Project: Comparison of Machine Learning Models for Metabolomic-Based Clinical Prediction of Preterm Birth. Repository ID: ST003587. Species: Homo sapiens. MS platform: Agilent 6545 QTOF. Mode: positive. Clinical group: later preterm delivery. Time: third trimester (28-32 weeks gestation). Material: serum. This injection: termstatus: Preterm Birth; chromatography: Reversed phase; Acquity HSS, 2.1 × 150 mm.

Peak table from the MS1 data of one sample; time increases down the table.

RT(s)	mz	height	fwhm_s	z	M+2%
131	194.935	3.1e2	10	-	-
132	124.028	5.7e2	3	-	-
132	305.084	3.1e2	3	-	-
132	155.001	1.4e3	4	-	-
132	99.044	5.8e2	5	-	-
132	98.518	6.1e2	5	-	-
132	112.956	3.1e2	19	-	-
133	157.047	1.0e3	5	-	-
133	88.953	3.9e2	8	-	-
133	171.063	1.5e3	6	-	-
133	139.036	8.3e2	7	-	-
135	142.961	2.9e2	3	-	-
135	115.961	2.5e2	3	-	-
135	130.007	3.1e2	16	-	-
135	116.976	2.3e2	3	-	-
136	194.117	3.8e2	9	-	-
136	959.962	3.4e2	2	-	-
136	100.076	2.8e2	3	-	-
136	246.103	7.7e2	11	-	-
136	943.988	4.9e2	148	-	-
137	124.015	3.4e2	5	-	-
137	214.917	4.8e2	180	-	-
137	130.966	4.6e2	24	-	-
138	237.110	4.2e2	3	-	-
138	123.092	3.3e2	7	-	-
138	152.069	4.2e2	6	-	-
138	173.030	3.2e2	11	-	-
138	88.952	3.2e2	5	-	-
138	115.962	2.9e2	3	-	-
139	156.063	3.9e2	4	-	-
140	124.015	2.9e2	5	-	-
140	155.068	2.8e2	2	-	-
140	87.925	3.8e2	8	-	-
140	112.991	3.8e2	8	-	-
140	959.961	2.9e2	4	-	-
141	164.032	5.0e2	4	-	-
142	243.083	5.3e2	9	-	-
143	225.123	4.9e2	8	-	-
143	199.975	3.2e2	3	-	-
143	140.951	3.1e2	14	-	-
143	137.019	2.7e2	4	-	-
143	202.144	5.6e2	5	-	-
144	104.008	9.6e2	129	-	-
144	227.186	5.6e2	5	-	-
144	136.075	4.0e2	5	-	-
144	224.089	3.4e2	2	-	-
144	188.098	3.4e2	4	-	-
144	234.133	8.2e2	8	-	-
145	130.007	3.2e2	11	-	-
145	115.961	3.0e2	4	-	-
145	130.086	8.8e2	5	-	-
145	157.096	1.1e3	3	-	-
145	195.082	7.2e2	13	-	-
145	111.092	7.2e2	4	-	-
145	192.065	4.3e2	3	-	-
146	163.034	1.2e3	4	-	-
146	201.073	3.9e2	2	-	-
146	959.962	2.8e2	2	-	-
146	91.007	2.5e2	3	-	-
147	116.976	2.7e2	2	-	-
147	175.107	6.0e2	7	-	-
147	152.068	4.3e2	5	-	-
147	142.961	3.2e2	9	-	-
148	168.063	4.4e2	3	-	-
148	185.078	7.4e2	14	-	-
148	215.052	4.2e2	8	-	-
148	123.092	2.9e2	6	-	-
149	169.047	8.5e2	5	-	-
149	91.054	7.6e2	6	-	-
149	119.072	2.5e2	2	-	-
149	105.070	5.2e2	5	-	-
149	210.050	1.0e3	5	-	-
149	77.039	8.8e2	5	-	-
149	106.004	6.0e2	89	-	-
149	250.038	5.9e2	5	-	-
150	188.068	8.6e2	6	-	-
150	93.070	5.3e2	5	-	-
150	323.156	4.7e2	7	-	-
150	102.046	4.3e2	5	-	-
150	267.028	3.0e2	2	-	-
150	88.952	2.9e2	4	-	-
151	112.991	2.6e2	6	-	-
151	328.138	3.9e2	12	-	-
151	144.992	3.2e2	3	-	-
152	69.494	4.0e2	3	-	-
152	227.088	1.4e3	14	-	-
152	173.030	3.0e2	3	-	-
153	161.019	3.9e2	7	-	-
153	261.059	2.8e2	3	-	-
154	112.955	2.9e2	5	-	-
154	87.081	1.1e3	4	-	-
154	113.050	3.6e2	3	-	-
154	97.991	2.8e2	3	-	-
155	206.033	4.2e2	4	-	-
155	91.007	3.0e2	2	-	-
155	116.976	3.0e2	5	-	-
155	194.935	2.9e2	4	-	-
155	124.065	3.7e2	3	-	-
156	118.047	7.5e2	5	-	-
156	199.058	6.3e2	6	-	-
156	224.089	3.7e2	4	-	-
157	184.028	5.4e2	5	-	-
157	173.080	3.7e2	7	-	-
157	90.976	5.8e2	123	-	-
157	187.057	4.1e2	5	-	-
158	90.028	6.1e2	5	-	-
158	140.951	3.7e2	6	-	-
158	88.952	3.0e2	4	-	-
159	158.118	4.7e2	4	-	-
159	184.003	3.4e2	8	-	-
159	130.007	3.2e2	19	-	-
160	169.047	3.2e2	4	-	-
160	114.092	3.1e2	7	-	-
160	142.961	3.1e2	4	-	-
160	112.956	2.9e2	3	-	-
160	181.986	2.7e2	4	-	-
160	204.123	3.8e2	3	-	-
160	125.071	8.2e2	5	-	-
161	90.091	6.6e2	10	-	-
162	187.094	3.2e2	4	-	-
162	959.961	2.6e2	9	-	-
162	130.966	4.0e2	8	-	-
163	67.996	4.1e2	7	-	-
163	186.074	3.9e2	3	-	-
163	169.084	3.7e2	7	-	-
163	91.007	3.6e2	6	-	-
163	194.935	3.6e2	8	-	-
164	137.018	2.4e2	2	-	-
164	164.069	3.2e2	6	-	-
165	192.979	2.8e2	6	-	-
165	69.495	3.7e2	18	-	-
165	139.075	3.6e2	3	-	-
165	88.953	3.0e2	4	-	-
166	205.044	8.2e2	4	-	-
166	144.991	3.1e2	4	-	-
166	112.955	2.9e2	3	-	-
166	211.093	5.0e2	3	-	-
166	120.531	4.6e2	4	-	-
166	125.060	3.4e2	2	-	-
167	181.986	2.6e2	2	-	-
167	321.140	4.6e2	6	-	-
168	194.117	4.9e2	33	-	-
168	299.159	2.9e2	3	-	-
168	144.982	2.8e2	3	-	-
168	185.042	4.8e2	3	-	-
168	216.122	4.1e2	3	-	-
170	245.099	4.3e2	8	-	-
170	173.031	2.7e2	2	-	-
170	207.088	8.0e2	5	-	-
171	142.976	1.4e3	238	-	-
171	185.078	7.2e2	6	-	-
171	224.090	3.6e2	4	-	-
171	229.069	1.3e3	4	-	-
171	171.063	1.2e3	4	-	-
171	147.053	4.0e2	4	-	-
172	244.154	4.0e2	3	-	-
172	199.094	3.9e2	10	-	-
172	91.007	2.9e2	6	-	-
172	319.139	5.5e2	4	-	-
172	212.128	2.5e2	1	-	-
173	123.092	8.3e2	28	-	-
173	139.963	2.9e2	2	-	-
173	167.067	9.1e2	4	-	-
174	200.071	1.5e3	4	-	-
174	194.935	3.2e2	3	-	-
174	264.613	3.9e2	3	-	-
174	88.952	2.7e2	3	-	-
175	69.495	4.4e2	15	-	-
175	959.962	3.1e2	8	-	-
175	102.092	8.9e2	4	-	-
175	87.925	2.7e2	4	-	-
175	243.083	5.6e2	6	-	-
175	112.028	4.9e2	26	-	-
175	305.065	3.9e2	3	-	-
175	290.159	3.1e2	2	-	-
176	164.920	4.4e2	24	-	-
176	117.039	7.3e2	4	-	-
176	209.079	3.9e2	3	-	-
176	130.966	3.6e2	10	-	-
176	195.123	1.2e3	4	-	-
176	219.053	9.7e2	3	-	-
176	279.074	7.2e2	3	-	-
176	164.068	5.7e2	4	-	-
177	155.068	3.5e2	2	-	-
177	178.122	5.3e2	27	-	-
178	220.118	3.4e2	3	-	-
178	125.107	6.0e2	4	-	-
178	273.094	4.5e2	3	-	-
178	181.047	8.0e2	3	-	-
178	242.100	3.5e2	3	-	-
179	116.070	6.0e2	4	-	-
179	184.003	4.1e2	46	-	-
179	228.120	5.4e2	3	-	-
179	180.063	4.4e2	11	-	-
179	130.007	3.3e2	5	-	-
179	231.084	6.9e2	4	-	-
180	245.099	5.5e2	7	-	-
181	122.097	3.8e2	18	-	-
181	163.034	3.1e2	3	-	-
182	145.035	8.2e2	158	-	-
